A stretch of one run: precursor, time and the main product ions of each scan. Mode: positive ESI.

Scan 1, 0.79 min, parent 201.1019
high [>50%]: 97.971,128.948,129.949,146.967,157.136,158.970,159.967,160.914,176.970,201.100. mid [15-50%]: 86.096,90.947,111.978,117.967,133.984,177.958,178.972,184.102.

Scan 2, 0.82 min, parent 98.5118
high [>50%]: 88.023.

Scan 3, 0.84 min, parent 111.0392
high [>50%]: 87.004,88.022,99.013. mid [15-50%]: 100.004.

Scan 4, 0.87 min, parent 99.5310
high [>50%]: 88.027,97.033. low [<15%]: 84.021.

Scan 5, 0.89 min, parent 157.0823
high [>50%]: 157.081. low [<15%]: 116.965,117.002,135.972,139.110,139.979,148.109.

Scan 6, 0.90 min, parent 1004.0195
high [>50%]: 943.992,944.991. mid [15-50%]: 193.060,348.808,498.756,502.750,502.947,562.572,617.790,667.037,704.062,736.999,789.997,811.094,818.266,818.750,869.354,944.151.

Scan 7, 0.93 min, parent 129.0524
high [>50%]: 97.029,97.066,98.926,110.018. mid [15-50%]: 97.989.

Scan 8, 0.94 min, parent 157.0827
high [>50%]: 157.083. low [<15%]: 106.993,117.107,124.053,134.986,135.944,139.987,140.954.

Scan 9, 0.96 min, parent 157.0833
high [>50%]: 157.084. low [<15%]: 83.049,85.011,110.074,111.972,122.035,126.042,139.960,140.007.

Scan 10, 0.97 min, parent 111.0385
high [>50%]: 87.003,97.025,98.945,99.014,102.018,111.038. mid [15-50%]: 88.023,92.945. low [<15%]: 107.872.

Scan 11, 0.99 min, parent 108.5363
high [>50%]: 97.513,98.512. mid [15-50%]: 87.002,87.134,89.507,90.529,90.949,98.614,100.508. low [<15%]: 87.418,87.718,88.402.

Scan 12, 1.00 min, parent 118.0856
high [>50%]: 118.088. mid [15-50%]: 100.042.

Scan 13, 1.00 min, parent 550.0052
high [>50%]: 133.965,362.135,384.455,464.917,493.319,519.509,526.010,526.983. mid [15-50%]: 115.957,193.998,247.932,280.917,338.102,382.913,393.851,525.776,527.058,548.349.

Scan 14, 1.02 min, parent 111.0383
high [>50%]: 87.005,88.023,99.013. mid [15-50%]: 90.010,91.029,99.943,106.925,111.042.

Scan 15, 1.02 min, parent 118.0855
high [>50%]: 87.898,118.088. mid [15-50%]: 99.947,112.975,113.973.

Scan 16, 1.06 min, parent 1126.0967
high [>50%]: 188.070,205.096,206.106,922.008. mid [15-50%]: 143.070,189.071,201.123,339.892,528.958,557.192,589.697,657.961,680.983,802.242,919.576,922.079,923.939,1013.253.

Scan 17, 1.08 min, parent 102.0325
high [>50%]: 79.018,84.961,88.023,97.029. mid [15-50%]: 89.024,91.025,95.032. low [<15%]: 90.900.

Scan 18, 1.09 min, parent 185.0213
high [>50%]: 84.048,97.997,107.953,117.959,117.978,123.944,125.989,132.966,133.083,144.001,145.966,157.992,160.974,163.115,179.984. mid [15-50%]: 136.954,143.965,161.997.

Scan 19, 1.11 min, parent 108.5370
high [>50%]: 87.008,89.009,90.944,98.014. mid [15-50%]: 106.125.

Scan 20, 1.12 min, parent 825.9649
high [>50%]: 825.968. mid [15-50%]: 217.079,228.911,245.890,254.130,254.926,337.899,459.396,469.918,605.001,619.852,628.768,693.940,824.037. low [<15%]: 232.922,449.918,581.971,780.244.

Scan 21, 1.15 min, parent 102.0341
high [>50%]: 88.022,97.027. mid [15-50%]: 79.018,80.035,90.021,98.050.

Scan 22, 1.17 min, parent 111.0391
high [>50%]: 87.005,88.024,96.010,97.026. mid [15-50%]: 74.974,91.027,99.013,100.038,106.032,108.017. low [<15%]: 79.016,100.104.

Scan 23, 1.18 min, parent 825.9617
high [>50%]: 825.971. mid [15-50%]: 230.918,245.957,249.066,263.907,331.732,337.076,350.913,376.746,398.893,433.115,449.054,524.132,531.191,581.912,693.943,694.526,747.001.

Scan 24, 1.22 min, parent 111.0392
high [>50%]: 87.003,99.013. mid [15-50%]: 79.019,88.023,96.011. low [<15%]: 87.065,99.966,100.937,101.974,108.040,108.916,111.042.

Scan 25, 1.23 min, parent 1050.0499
high [>50%]: 129.049. mid [15-50%]: 129.096,130.055,157.086,188.066,352.807,427.926,559.611,560.001,646.846,746.686,748.632,778.868,791.311,816.738,914.927,990.838,1006.014.

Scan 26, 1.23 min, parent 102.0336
high [>50%]: 79.017,83.049,88.020,97.033,98.026,100.034,102.034.

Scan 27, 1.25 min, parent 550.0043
high [>50%]: 429.111,526.990,528.035. mid [15-50%]: 77.957,115.957,133.972,134.973,188.069,203.966,245.073,320.902,324.402,341.985,403.317,421.160,488.984,489.947,526.501.

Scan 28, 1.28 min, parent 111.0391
high [>50%]: 79.026,87.001,96.009,97.025,99.013. mid [15-50%]: 90.963,109.038.

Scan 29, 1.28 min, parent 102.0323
high [>50%]: 88.022,97.027. mid [15-50%]: 79.017,91.027,100.030. low [<15%]: 88.891.

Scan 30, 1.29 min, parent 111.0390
high [>50%]: 87.004,93.072,99.015,109.038. mid [15-50%]: 91.031,96.008,97.029.

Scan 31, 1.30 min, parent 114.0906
high [>50%]: 114.090. mid [15-50%]: 108.009.

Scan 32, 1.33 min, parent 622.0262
high [>50%]: 191.030,232.074,328.396,622.031. mid [15-50%]: 126.053,195.076,225.937,225.994,287.947,324.979,361.054,429.111,455.998,472.864,478.987,501.927,566.876,619.259.

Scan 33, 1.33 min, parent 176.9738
high [>50%]: 89.942,97.969,99.959,113.005,114.985,125.002,130.003,141.087,141.952,143.108,158.004,158.960,159.009,159.096,159.962,176.970. mid [15-50%]: 106.991,159.073.

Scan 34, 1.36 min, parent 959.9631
high [>50%]: 959.968. mid [15-50%]: 266.004,267.169,356.810,405.027,432.900,436.821,451.484,538.179,667.223,687.081,688.708,700.896,719.602,777.759,871.695,955.652,957.980.

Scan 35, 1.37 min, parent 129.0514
high [>50%]: 87.004.

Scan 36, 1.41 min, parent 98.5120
high [>50%]: 80.989,81.002,87.002.

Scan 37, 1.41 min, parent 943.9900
high [>50%]: 943.995. low [<15%]: 266.140,347.781,355.066,374.154,437.237,470.821,548.871,590.822,647.059,654.875,725.753,754.436,755.955,782.974,843.872,917.088,922.027.

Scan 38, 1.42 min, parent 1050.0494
high [>50%]: 129.052,572.461,739.971. mid [15-50%]: 319.928,411.780,477.787,622.023,739.355,781.089,840.808,855.112,870.457,909.165,929.386,943.985,948.769,1023.009,1029.912.

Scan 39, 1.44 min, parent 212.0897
high [>50%]: 84.960,86.100,88.087,125.989,130.087,149.059,150.941,151.034,162.010,174.990,195.124,212.087. mid [15-50%]: 176.946,185.012,194.946.

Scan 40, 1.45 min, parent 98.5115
high [>50%]: 81.520,96.008,98.511. mid [15-50%]: 80.591,82.201.

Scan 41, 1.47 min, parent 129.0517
high [>50%]: 129.051. mid [15-50%]: 77.999,83.049,86.098,96.008,97.023,98.012,106.004,111.046,111.963,113.962.

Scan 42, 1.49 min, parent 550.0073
high [>50%]: 115.958,526.511,526.989. mid [15-50%]: 167.025,173.911,207.021,229.916,290.879,320.917,357.227,384.191,441.796,509.226,518.138,519.528,526.155,527.547,527.999.

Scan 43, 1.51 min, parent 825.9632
high [>50%]: 825.967. mid [15-50%]: 152.047,239.768,245.894,335.906,336.875,400.921,448.953,449.910,478.926,510.851,597.757,637.035,637.969,668.692,685.026,693.982,822.002.

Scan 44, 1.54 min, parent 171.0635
high [>50%]: 87.045,113.962,125.058,130.982,142.063,144.958,147.044,148.979,150.005,161.042,167.985. mid [15-50%]: 129.930,134.037,159.008.

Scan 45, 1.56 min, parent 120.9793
high [>50%]: 88.022,93.070,97.027,102.974,106.033. mid [15-50%]: 84.962,100.979.

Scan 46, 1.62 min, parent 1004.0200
high [>50%]: 943.984. mid [15-50%]: 295.194,339.281,400.074,470.269,668.965,678.132,733.895,745.654,834.422,893.611,921.994,943.907,944.103,944.992,949.694,953.723. low [<15%]: 945.997.

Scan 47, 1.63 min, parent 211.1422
high [>50%]: 95.086,97.993,107.005,123.043,130.094,131.976,143.999,150.951,175.108,192.953,193.965,194.150.

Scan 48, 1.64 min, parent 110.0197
high [>50%]: 87.002,98.013,99.016,110.017. mid [15-50%]: 77.999,88.023,96.011,99.132,104.999,106.014. low [<15%]: 97.983,100.134.

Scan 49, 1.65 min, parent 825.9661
high [>50%]: 825.965. mid [15-50%]: 83.023,266.883,315.901,355.107,384.857,460.940,464.857,471.909,581.955,600.867,666.196,676.012,676.612,694.034,754.753,822.019,822.156.

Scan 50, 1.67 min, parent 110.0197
high [>50%]: 79.016,97.029,102.036. mid [15-50%]: 86.006,96.008,98.016,99.012,105.016,107.015. low [<15%]: 79.062,91.114,99.106.

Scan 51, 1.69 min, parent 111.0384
high [>50%]: 79.032,88.021,96.009,97.029,102.032,108.017. mid [15-50%]: 99.007.

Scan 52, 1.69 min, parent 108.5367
high [>50%]: 77.998,87.002,105.020,106.034. mid [15-50%]: 90.944,96.008. low [<15%]: 99.893,99.941.

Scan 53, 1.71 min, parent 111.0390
high [>50%]: 87.003,88.022,99.012. mid [15-50%]: 79.017,96.009,97.027,100.034,101.061,108.017. low [<15%]: 88.891,100.000,108.957.

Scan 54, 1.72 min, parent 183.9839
high [>50%]: 141.958,159.967. mid [15-50%]: 97.967,109.030,113.963,114.968,121.973,123.094,161.942,161.980,180.012. low [<15%]: 84.960,98.965,112.956,131.969,136.954,155.017,162.002.

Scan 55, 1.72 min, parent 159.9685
high [>50%]: 113.964,141.957,159.967. mid [15-50%]: 89.056,89.938,97.967,98.973,99.042,111.109,119.010,126.966,131.976,135.947,137.987,141.094,142.158,146.043,150.058.

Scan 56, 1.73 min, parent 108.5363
high [>50%]: 98.511. low [<15%]: 89.508,90.948,93.106,97.229,97.515,98.663,99.516,100.783.

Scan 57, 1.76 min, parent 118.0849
high [>50%]: 118.086. mid [15-50%]: 77.943,100.999,107.972,113.963. low [<15%]: 99.953,105.977,114.028.

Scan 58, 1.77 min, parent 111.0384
high [>50%]: 88.023,96.011,99.013. mid [15-50%]: 87.004,92.024,97.007,97.029,102.030,104.040. low [<15%]: 96.029,99.937.

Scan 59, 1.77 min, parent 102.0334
high [>50%]: 88.024. mid [15-50%]: 80.031,91.029,97.028. low [<15%]: 76.951,86.865.

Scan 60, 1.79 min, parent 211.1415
high [>50%]: 89.065,95.081,123.083,130.087,149.057,151.944,155.994,165.096,166.102,169.954,175.099,186.988,201.944,211.143. mid [15-50%]: 89.082.

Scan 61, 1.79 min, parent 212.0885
high [>50%]: 212.088. mid [15-50%]: 130.086,148.075,149.937,152.973,153.098,176.096,193.011,194.111,195.118,195.983. low [<15%]: 125.986.

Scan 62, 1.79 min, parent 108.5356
high [>50%]: 87.005,87.108,90.947,97.027,98.014,99.009. mid [15-50%]: 87.980.

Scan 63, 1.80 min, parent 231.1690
high [>50%]: 172.098,231.168. mid [15-50%]: 86.096,87.019,100.112,130.085,135.042,160.075,165.958,171.031,179.111,180.019,185.155,186.171,189.128,194.164,206.975,221.072.

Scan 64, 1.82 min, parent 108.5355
high [>50%]: 87.004,88.025,90.945,99.019,106.045. mid [15-50%]: 81.030.

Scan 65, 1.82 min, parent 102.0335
high [>50%]: 79.017,97.029. mid [15-50%]: 88.021.

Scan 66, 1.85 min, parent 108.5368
high [>50%]: 87.004,96.011,98.013. mid [15-50%]: 77.998,81.088,97.965,100.104.

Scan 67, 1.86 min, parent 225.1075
high [>50%]: 141.958. mid [15-50%]: 97.975,114.955,127.107,133.977,139.977,155.992,157.939,159.967,182.987,187.086,202.965,208.066,225.109.

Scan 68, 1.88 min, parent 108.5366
high [>50%]: 87.001,90.946,96.008,99.923.

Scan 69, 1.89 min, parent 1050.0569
high [>50%]: 129.050,185.014,733.900. mid [15-50%]: 586.968,597.563,728.138,735.339,753.808,786.783,798.868,813.566,853.653,885.743,945.826,966.436,978.475,1010.041,1021.438.

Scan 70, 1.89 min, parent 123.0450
high [>50%]: 100.032,101.039,105.036,109.036,111.037.

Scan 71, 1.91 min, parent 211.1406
high [>50%]: 130.086,187.987. mid [15-50%]: 110.055,149.069,169.079,175.092,195.121. low [<15%]: 102.974,151.080,151.144,167.951.

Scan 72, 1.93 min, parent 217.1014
high [>50%]: 144.081,217.100. mid [15-50%]: 125.060,141.051,145.086,153.921,161.017,161.080,165.089,171.091,176.933,183.105,189.112,193.943,194.938,197.997,198.949,199.053.

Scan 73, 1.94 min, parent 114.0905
high [>50%]: 114.092. mid [15-50%]: 113.966,114.064. low [<15%]: 113.104.

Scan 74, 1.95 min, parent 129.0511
high [>50%]: 87.002,111.968,129.050. mid [15-50%]: 111.078,113.964. low [<15%]: 117.019.

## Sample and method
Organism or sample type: Homo sapiens
Instrument: maXis
Treatment: personal products before study
Material: skin swab, Foot
Method: C18 positive ESI, maXis Q-TOF
Time: week 0
Clinical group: healthy
Title: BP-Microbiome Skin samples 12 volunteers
